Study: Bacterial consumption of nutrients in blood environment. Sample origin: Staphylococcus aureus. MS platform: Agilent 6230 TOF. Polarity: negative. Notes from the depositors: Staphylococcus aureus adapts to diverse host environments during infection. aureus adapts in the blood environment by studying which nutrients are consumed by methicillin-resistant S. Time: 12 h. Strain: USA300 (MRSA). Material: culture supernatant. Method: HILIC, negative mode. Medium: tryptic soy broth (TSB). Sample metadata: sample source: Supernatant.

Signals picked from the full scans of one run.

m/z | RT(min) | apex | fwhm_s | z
457.104 | 3.11 | 1.1e4 | 18 | -
703.916 | 3.11 | 1.0e4 | 20 | -
329.154 | 3.11 | 8.4e3 | 13 | -
412.029 | 3.11 | 8.4e3 | 24 | -
269.129 | 3.11 | 7.0e3 | 24 | -
428.143 | 3.11 | 6.7e3 | 10 | -
410.144 | 3.11 | 6.5e3 | 8 | -
223.043 | 3.11 | 6.4e3 | 45 | -
346.063 | 3.11 | 5.5e3 | 14 | -
501.128 | 3.11 | 5.5e3 | 11 | -
454.128 | 3.11 | 5.4e3 | 11 | -
542.157 | 3.11 | 5.2e3 | 16 | -
181.022 | 3.12 | 7.2e3 | 72 | -
521.956 | 3.14 | 8.6e3 | 31 | -
1038.003 | 3.14 | 6.5e3 | 16 | -
204.972 | 3.14 | 5.6e3 | 118 | -
350.097 | 3.16 | 1.7e4 | 32 | -
386.082 | 3.16 | 1.2e4 | 7 | -
303.085 | 3.16 | 1.1e4 | 22 | -
325.183 | 3.16 | 1.0e4 | 41 | -
828.230 | 3.16 | 9.4e3 | 26 | -
406.084 | 3.16 | 8.3e3 | 5 | -
639.303 | 3.16 | 6.4e3 | 27 | -
373.061 | 3.16 | 6.4e3 | 30 | -
464.123 | 3.16 | 5.9e3 | 7 | -
388.201 | 3.16 | 5.7e3 | 9 | -
823.875 | 3.16 | 5.6e3 | 18 | -
567.186 | 3.17 | 1.3e4 | 13 | -
187.006 | 3.17 | 6.6e3 | 10 | -
248.039 | 3.17 | 6.2e3 | 18 | -
478.168 | 3.19 | 1.7e4 | 26 | -
906.457 | 3.19 | 6.7e3 | 19 | 1
315.047 | 3.19 | 5.6e3 | 12 | -
439.092 | 3.21 | 1.8e4 | 39 | -
417.087 | 3.21 | 1.1e4 | 17 | -
512.109 | 3.21 | 1.0e4 | 18 | -
313.113 | 3.21 | 9.5e3 | 18 | -
603.242 | 3.21 | 9.1e3 | 33 | -
451.129 | 3.21 | 8.6e3 | 16 | -
483.206 | 3.21 | 7.1e3 | 9 | -
653.316 | 3.21 | 6.1e3 | 25 | -
126.996 | 3.21 | 5.5e3 | 29 | -
909.469 | 3.21 | 5.3e3 | 27 | -
323.073 | 3.21 | 5.3e3 | 8 | -
327.128 | 3.22 | 2.7e4 | 28 | -
849.339 | 3.22 | 1.9e4 | 16 | 1
458.164 | 3.22 | 1.1e4 | 15 | 1
264.934 | 3.22 | 9.6e3 | 105 | -
488.182 | 3.22 | 7.3e3 | 12 | -
428.152 | 3.22 | 6.9e3 | 16 | -
543.221 | 3.22 | 6.7e3 | 9 | -
197.807 | 3.22 | 6.2e3 | 29 | -
229.044 | 3.24 | 1.2e4 | 12 | -
448.160 | 3.24 | 1.0e4 | 20 | -
397.099 | 3.24 | 8.6e3 | 41 | -
256.059 | 3.24 | 8.3e3 | 9 | -
333.095 | 3.24 | 7.9e3 | 18 | -
273.053 | 3.24 | 7.2e3 | 16 | -
217.030 | 3.26 | 3.8e4 | 11 | -
226.038 | 3.26 | 3.2e4 | 41 | -
409.116 | 3.26 | 2.1e4 | 27 | -
373.131 | 3.26 | 1.6e4 | 25 | -
391.125 | 3.26 | 1.5e4 | 19 | -
1060.567 | 3.26 | 1.2e4 | 26 | 1
588.251 | 3.26 | 7.5e3 | 45 | -
243.055 | 3.26 | 6.6e3 | 27 | -
403.142 | 3.26 | 5.6e3 | 10 | -
231.048 | 3.26 | 5.5e3 | 12 | -
751.362 | 3.27 | 2.9e4 | 16 | 1
390.128 | 3.27 | 1.7e4 | 22 | -
136.972 | 3.27 | 1.5e4 | 92 | -
456.165 | 3.27 | 9.3e3 | 8 | -
567.193 | 3.27 | 8.7e3 | 8 | -
480.161 | 3.27 | 7.8e3 | 28 | -
514.803 | 3.27 | 5.3e3 | 47 | -
479.166 | 3.27 | 5.3e3 | 18 | -
87.007 | 3.27 | 5.2e3 | 44 | -
506.172 | 3.27 | 5.2e3 | 13 | -
225.059 | 3.29 | 1.5e4 | 12 | -
242.051 | 3.29 | 1.4e4 | 16 | -
301.139 | 3.29 | 1.1e4 | 23 | -
216.038 | 3.29 | 9.1e3 | 17 | -
235.042 | 3.29 | 8.4e3 | 7 | -
969.297 | 3.29 | 7.3e3 | 15 | -
543.233 | 3.29 | 7.1e3 | 25 | -
871.321 | 3.29 | 6.5e3 | 14 | -
354.124 | 3.29 | 6.2e3 | 14 | -
234.988 | 3.31 | 3.0e4 | 102 | -
389.123 | 3.31 | 2.8e4 | 24 | -
587.252 | 3.31 | 2.2e4 | 71 | -
371.032 | 3.31 | 1.9e4 | 8 | -
584.164 | 3.31 | 1.5e4 | 21 | -
512.199 | 3.31 | 1.4e4 | 13 | -
505.183 | 3.31 | 1.3e4 | 24 | -
357.112 | 3.31 | 1.1e4 | 5 | -
427.091 | 3.31 | 1.0e4 | 11 | -
394.845 | 3.31 | 8.0e3 | 57 | -
396.107 | 3.31 | 6.0e3 | 11 | -
761.417 | 3.31 | 5.6e3 | 15 | -
507.174 | 3.31 | 5.1e3 | 8 | -
355.068 | 3.32 | 2.3e4 | 8 | 1
420.159 | 3.32 | 1.9e4 | 10 | 1
273.137 | 3.32 | 1.2e4 | 7 | -
383.113 | 3.32 | 9.2e3 | 9 | -
559.132 | 3.32 | 8.6e3 | 22 | -
353.143 | 3.32 | 8.4e3 | 8 | -
1037.987 | 3.32 | 6.7e3 | 25 | -
371.080 | 3.34 | 2.5e4 | 13 | -
513.213 | 3.34 | 7.7e3 | 7 | -
421.153 | 3.34 | 7.5e3 | 11 | -
394.067 | 3.36 | 1.7e4 | 9 | -
730.254 | 3.36 | 1.1e4 | 28 | 1
495.184 | 3.36 | 9.6e3 | 18 | -
450.150 | 3.36 | 7.7e3 | 15 | -
257.082 | 3.36 | 6.4e3 | 10 | -
599.231 | 3.36 | 6.1e3 | 15 | -
517.218 | 3.36 | 5.9e3 | 9 | -
589.234 | 3.36 | 5.3e3 | 10 | -
317.106 | 3.37 | 1.1e4 | 19 | -
247.058 | 3.37 | 9.1e3 | 14 | -
416.139 | 3.37 | 8.8e3 | 16 | -
220.054 | 3.37 | 7.1e3 | 11 | -
623.199 | 3.37 | 6.8e3 | 32 | 1
274.108 | 3.37 | 6.6e3 | 11 | -
316.091 | 3.37 | 6.2e3 | 5 | -
452.172 | 3.37 | 6.1e3 | 7 | -
453.156 | 3.37 | 5.7e3 | 7 | -
303.089 | 3.39 | 1.7e4 | 18 | -
326.074 | 3.39 | 1.5e4 | 11 | -
164.956 | 3.39 | 1.2e4 | 109 | -
360.121 | 3.39 | 8.5e3 | 20 | -
235.990 | 3.39 | 5.4e3 | 31 | -
404.167 | 3.41 | 4.0e4 | 12 | -
266.072 | 3.41 | 2.5e4 | 12 | -
289.071 | 3.41 | 2.4e4 | 30 | -
341.107 | 3.41 | 2.3e4 | 36 | -
602.214 | 3.41 | 2.0e4 | 27 | -
291.089 | 3.41 | 2.0e4 | 11 | -
442.161 | 3.41 | 2.0e4 | 34 | -
321.084 | 3.41 | 1.9e4 | 20 | -
406.170 | 3.41 | 1.8e4 | 6 | -
417.080 | 3.41 | 1.2e4 | 21 | -
300.036 | 3.41 | 9.7e3 | 23 | -
574.255 | 3.41 | 8.2e3 | 17 | -
303.148 | 3.41 | 7.5e3 | 18 | -
652.308 | 3.41 | 7.3e3 | 24 | -
431.183 | 3.41 | 7.2e3 | 15 | -
324.095 | 3.41 | 7.1e3 | 17 | -
384.134 | 3.41 | 5.7e3 | 6 | -
520.196 | 3.41 | 5.5e3 | 13 | -
327.120 | 3.42 | 1.4e4 | 14 | -
313.105 | 3.42 | 9.1e3 | 12 | -
416.146 | 3.42 | 8.2e3 | 6 | -
466.165 | 3.42 | 7.1e3 | 30 | -
443.171 | 3.42 | 6.9e3 | 13 | -
983.994 | 3.44 | 1.8e4 | 100 | -
488.193 | 3.44 | 8.1e3 | 12 | -
433.158 | 3.44 | 6.8e3 | 5 | -
391.210 | 3.44 | 6.6e3 | 8 | -
418.143 | 3.44 | 5.5e3 | 6 | -
297.148 | 3.44 | 5.4e3 | 52 | -
412.175 | 3.44 | 5.2e3 | 15 | -
351.089 | 3.46 | 3.9e4 | 43 | -
573.251 | 3.46 | 2.3e4 | 19 | -
395.112 | 3.46 | 2.3e4 | 38 | -
195.049 | 3.46 | 2.0e4 | 61 | -
339.084 | 3.46 | 1.7e4 | 9 | -
357.126 | 3.46 | 1.5e4 | 15 | -
487.192 | 3.46 | 1.4e4 | 17 | -
519.198 | 3.46 | 1.4e4 | 34 | -
413.165 | 3.46 | 1.2e4 | 29 | -
339.121 | 3.46 | 1.1e4 | 5 | -
405.169 | 3.46 | 1.1e4 | 8 | -
614.277 | 3.46 | 1.1e4 | 27 | -
331.147 | 3.46 | 1.0e4 | 42 | -
617.244 | 3.46 | 9.5e3 | 16 | 1
374.152 | 3.46 | 8.5e3 | 6 | -
352.105 | 3.46 | 8.2e3 | 16 | -
274.885 | 3.46 | 7.6e3 | 70 | -
156.924 | 3.46 | 7.5e3 | 81 | -
346.098 | 3.46 | 7.3e3 | 13 | -
551.977 | 3.46 | 6.8e3 | 18 | -
581.234 | 3.46 | 6.3e3 | 15 | -
832.456 | 3.46 | 5.7e3 | 24 | -
375.067 | 3.47 | 1.6e4 | 11 | -
318.097 | 3.47 | 1.0e4 | 13 | -
196.031 | 3.47 | 9.6e3 | 23 | -
376.116 | 3.47 | 8.8e3 | 17 | -
297.092 | 3.47 | 6.2e3 | 6 | -
111.868 | 3.47 | 5.4e3 | 10 | -
153.867 | 3.49 | 2.3e4 | 55 | -
418.155 | 3.49 | 5.7e3 | 13 | -
179.054 | 3.51 | 2.8e4 | 87 | -
214.082 | 3.51 | 2.6e4 | 13 | -
319.082 | 3.51 | 2.6e4 | 26 | -
328.076 | 3.51 | 2.0e4 | 15 | -
260.087 | 3.51 | 1.7e4 | 25 | -
155.864 | 3.51 | 1.6e4 | 51 | -
531.165 | 3.51 | 1.6e4 | 29 | -
141.923 | 3.51 | 1.2e4 | 109 | -
432.019 | 3.51 | 1.2e4 | 20 | -
472.170 | 3.51 | 9.4e3 | 51 | -
458.174 | 3.51 | 9.2e3 | 13 | -
483.213 | 3.51 | 9.1e3 | 28 | -
345.061 | 3.51 | 7.7e3 | 8 | -
533.172 | 3.51 | 7.6e3 | 15 | -
310.017 | 3.51 | 7.1e3 | 14 | -
489.977 | 3.51 | 7.0e3 | 19 | -
443.177 | 3.51 | 6.2e3 | 10 | -
137.891 | 3.52 | 2.2e4 | 81 | -
370.020 | 3.52 | 1.5e4 | 14 | -
499.188 | 3.52 | 1.3e4 | 12 | -
452.181 | 3.52 | 1.0e4 | 14 | -
392.175 | 3.52 | 9.3e3 | 8 | -
987.337 | 3.52 | 9.0e3 | 20 | -
418.163 | 3.52 | 6.5e3 | 19 | -
444.240 | 3.52 | 6.4e3 | 12 | -
501.221 | 3.52 | 6.2e3 | 10 | -
537.264 | 3.54 | 1.6e4 | 25 | -
482.191 | 3.54 | 1.3e4 | 23 | -
499.194 | 3.54 | 1.1e4 | 16 | -
275.068 | 3.54 | 1.0e4 | 27 | -
1037.994 | 3.54 | 7.5e3 | 51 | -
232.943 | 3.54 | 6.9e3 | 23 | -
427.978 | 3.54 | 5.2e3 | 8 | -
239.981 | 3.56 | 4.0e4 | 114 | -
369.140 | 3.56 | 3.2e4 | 28 | -
154.927 | 3.56 | 2.0e4 | 80 | -
308.020 | 3.56 | 1.1e4 | 9 | -
434.150 | 3.56 | 1.0e4 | 30 | -
375.187 | 3.56 | 9.8e3 | 49 | -
337.075 | 3.56 | 7.9e3 | 22 | -
581.223 | 3.56 | 7.9e3 | 8 | -
345.053 | 3.56 | 7.8e3 | 7 | -
711.259 | 3.56 | 6.1e3 | 16 | -
485.214 | 3.56 | 5.5e3 | 7 | -
696.315 | 3.56 | 5.2e3 | 21 | -
504.192 | 3.56 | 5.2e3 | 15 | -
1009.318 | 3.56 | 5.2e3 | 11 | -
329.133 | 3.57 | 2.1e4 | 12 | -
815.339 | 3.57 | 1.9e4 | 28 | 1
367.087 | 3.57 | 1.4e4 | 24 | -
279.091 | 3.57 | 9.0e3 | 8 | -
292.071 | 3.57 | 9.0e3 | 6 | -
335.078 | 3.59 | 2.1e4 | 36 | -
503.202 | 3.59 | 6.8e3 | 31 | -
285.142 | 3.59 | 5.9e3 | 49 | -
467.201 | 3.59 | 5.3e3 | 5 | -
419.137 | 3.61 | 1.8e4 | 43 | -
299.095 | 3.61 | 7.8e3 | 20 | -
305.074 | 3.61 | 7.7e3 | 20 | -
138.889 | 3.61 | 7.2e3 | 78 | -
443.165 | 3.61 | 6.7e3 | 9 | -
367.193 | 3.61 | 5.9e3 | 12 | -
193.029 | 3.61 | 5.8e3 | 10 | -
543.240 | 3.61 | 5.7e3 | 20 | -
328.188 | 3.62 | 1.4e4 | 10 | -
611.233 | 3.62 | 5.8e3 | 10 | -
290.075 | 3.64 | 4.2e4 | 14 | -
823.553 | 3.64 | 2.4e4 | 16 | 1
322.120 | 3.64 | 7.9e3 | 5 | -
330.138 | 3.64 | 6.0e3 | 12 | -
547.227 | 3.64 | 5.8e3 | 23 | -
349.165 | 3.66 | 1.6e4 | 43 | -
368.128 | 3.66 | 6.3e3 | 8 | -
459.197 | 3.66 | 5.8e3 | 12 | -
343.130 | 3.67 | 3.1e4 | 24 | -
406.119 | 3.67 | 1.9e4 | 63 | -
312.189 | 3.67 | 1.1e4 | 54 | -
521.205 | 3.67 | 8.1e3 | 28 | -
269.043 | 3.67 | 6.6e3 | 4 | -
382.109 | 3.69 | 1.7e4 | 24 | -
454.185 | 3.69 | 8.5e3 | 14 | -
300.043 | 3.69 | 8.0e3 | 5 | -
371.138 | 3.69 | 5.5e3 | 7 | -
107.990 | 3.69 | 5.4e3 | 60 | -
309.089 | 3.71 | 4.3e4 | 13 | -
455.246 | 3.71 | 2.0e4 | 20 | -
311.083 | 3.71 | 2.0e4 | 9 | -
140.931 | 3.71 | 1.1e4 | 97 | -
436.134 | 3.71 | 9.9e3 | 32 | -
383.143 | 3.71 | 8.4e3 | 12 | -
346.104 | 3.71 | 7.5e3 | 13 | -
531.240 | 3.71 | 7.1e3 | 7 | -
883.130 | 3.71 | 6.3e3 | 12 | -
611.240 | 3.71 | 6.2e3 | 12 | -
474.199 | 3.71 | 5.8e3 | 16 | -
316.110 | 3.71 | 5.5e3 | 10 | -
468.187 | 3.71 | 5.4e3 | 14 | -
347.122 | 3.71 | 5.1e3 | 6 | -
268.130 | 3.72 | 1.1e4 | 22 | -
741.187 | 3.72 | 1.1e4 | 20 | -
557.247 | 3.72 | 5.9e3 | 22 | -
549.225 | 3.72 | 5.3e3 | 25 | -
402.215 | 3.74 | 7.4e3 | 16 | -
626.268 | 3.74 | 7.1e3 | 17 | -
659.226 | 3.74 | 6.0e3 | 20 | -
612.263 | 3.76 | 4.3e4 | 31 | 1
621.228 | 3.76 | 4.2e4 | 22 | 1
424.183 | 3.76 | 2.7e4 | 36 | -
329.139 | 3.76 | 2.1e4 | 7 | -
344.168 | 3.76 | 1.4e4 | 4 | -
701.167 | 3.76 | 1.3e4 | 23 | -
421.134 | 3.76 | 1.3e4 | 17 | -
271.126 | 3.76 | 9.1e3 | 46 | -
310.091 | 3.76 | 9.1e3 | 11 | -
275.073 | 3.76 | 8.2e3 | 6 | -
427.192 | 3.76 | 7.7e3 | 15 | -
599.255 | 3.76 | 6.3e3 | 22 | -
588.253 | 3.76 | 5.8e3 | 11 | -
222.914 | 3.76 | 5.8e3 | 25 | -
536.258 | 3.76 | 5.5e3 | 6 | -
853.422 | 3.76 | 5.4e3 | 13 | -
733.390 | 3.76 | 5.3e3 | 13 | -
660.238 | 3.76 | 5.3e3 | 21 | -
342.166 | 3.77 | 4.5e4 | 37 | -
496.304 | 3.77 | 9.5e3 | 7 | -
383.150 | 3.77 | 8.5e3 | 10 | -
472.231 | 3.77 | 7.6e3 | 11 | -
441.116 | 3.77 | 6.9e3 | 7 | -
415.217 | 3.79 | 3.5e4 | 21 | -
269.129 | 3.79 | 8.0e3 | 37 | -
643.210 | 3.81 | 2.6e4 | 23 | 1
817.445 | 3.81 | 2.4e4 | 17 | -
598.515 | 3.81 | 1.4e4 | 65 | -
432.176 | 3.81 | 1.1e4 | 30 | 1
457.234 | 3.81 | 9.4e3 | 6 | -
763.169 | 3.81 | 9.4e3 | 22 | -
235.040 | 3.81 | 9.0e3 | 52 | -
521.216 | 3.81 | 9.0e3 | 12 | -
283.083 | 3.81 | 8.4e3 | 11 | -
360.116 | 3.81 | 7.6e3 | 17 | -
626.276 | 3.81 | 7.4e3 | 28 | -
821.125 | 3.81 | 7.0e3 | 22 | -
272.077 | 3.81 | 6.2e3 | 12 | -
189.034 | 3.81 | 5.9e3 | 11 | -
623.202 | 3.81 | 5.6e3 | 17 | -
154.035 | 3.81 | 5.5e3 | 36 | -
581.211 | 3.82 | 4.1e4 | 23 | 1
343.136 | 3.82 | 2.6e4 | 8 | -
430.194 | 3.82 | 8.7e3 | 13 | -
494.170 | 3.82 | 7.7e3 | 17 | -
456.226 | 3.82 | 7.4e3 | 10 | -
443.202 | 3.82 | 6.2e3 | 10 | -
491.243 | 3.82 | 5.8e3 | 4 | -
517.217 | 3.82 | 5.4e3 | 19 | -
325.115 | 3.84 | 2.5e4 | 28 | -
652.297 | 3.84 | 1.4e4 | 24 | 1
451.212 | 3.84 | 1.2e4 | 21 | -
639.170 | 3.84 | 9.6e3 | 22 | -
361.151 | 3.84 | 8.9e3 | 32 | -
323.105 | 3.84 | 8.0e3 | 24 | -
759.126 | 3.84 | 7.0e3 | 21 | -
339.196 | 3.84 | 6.3e3 | 76 | -
530.240 | 3.84 | 6.0e3 | 12 | -
626.547 | 3.84 | 5.9e3 | 47 | -
320.116 | 3.84 | 5.7e3 | 7 | -
588.303 | 3.84 | 5.7e3 | 5 | -
630.275 | 3.84 | 5.3e3 | 31 | -
329.145 | 3.86 | 2.5e4 | 6 | -
298.073 | 3.86 | 1.4e4 | 9 | -
818.452 | 3.86 | 1.3e4 | 16 | 1
535.216 | 3.86 | 1.1e4 | 21 | -
473.245 | 3.86 | 9.9e3 | 24 | -
485.221 | 3.86 | 8.8e3 | 18 | -
555.252 | 3.86 | 6.5e3 | 22 | -
611.225 | 3.86 | 6.1e3 | 8 | -
641.165 | 3.86 | 6.1e3 | 23 | -
659.236 | 3.86 | 5.9e3 | 9 | -
310.094 | 3.86 | 5.9e3 | 5 | -
670.303 | 3.86 | 5.3e3 | 6 | -
533.214 | 3.87 | 2.3e4 | 19 | -
269.038 | 3.87 | 1.9e4 | 15 | -
723.366 | 3.87 | 1.7e4 | 25 | -
591.241 | 3.87 | 1.6e4 | 25 | -
416.217 | 3.87 | 1.0e4 | 7 | -
225.010 | 3.87 | 9.9e3 | 11 | -
296.096 | 3.87 | 9.4e3 | 14 | -
584.228 | 3.87 | 7.2e3 | 15 | -
362.124 | 3.87 | 6.9e3 | 26 | -
622.312 | 3.87 | 5.6e3 | 44 | -
321.087 | 3.89 | 1.2e4 | 19 | -
324.105 | 3.89 | 1.0e4 | 14 | -
466.155 | 3.89 | 9.1e3 | 16 | -
299.079 | 3.89 | 7.8e3 | 8 | -
375.101 | 3.89 | 7.7e3 | 24 | -
460.173 | 3.89 | 7.3e3 | 16 | -
985.444 | 3.89 | 5.8e3 | 21 | -
334.152 | 3.91 | 2.4e4 | 53 | -
464.156 | 3.91 | 2.1e4 | 33 | -
470.194 | 3.91 | 1.3e4 | 38 | -
327.116 | 3.91 | 1.2e4 | 38 | -
452.142 | 3.91 | 9.6e3 | 25 | -
511.264 | 3.91 | 8.6e3 | 20 | -
354.124 | 3.91 | 7.8e3 | 9 | -
1021.583 | 3.91 | 7.0e3 | 8 | -
431.167 | 3.91 | 5.6e3 | 9 | -
579.214 | 3.91 | 5.4e3 | 8 | -
140.985 | 3.92 | 1.9e4 | 117 | -
182.030 | 3.92 | 9.6e3 | 78 | -
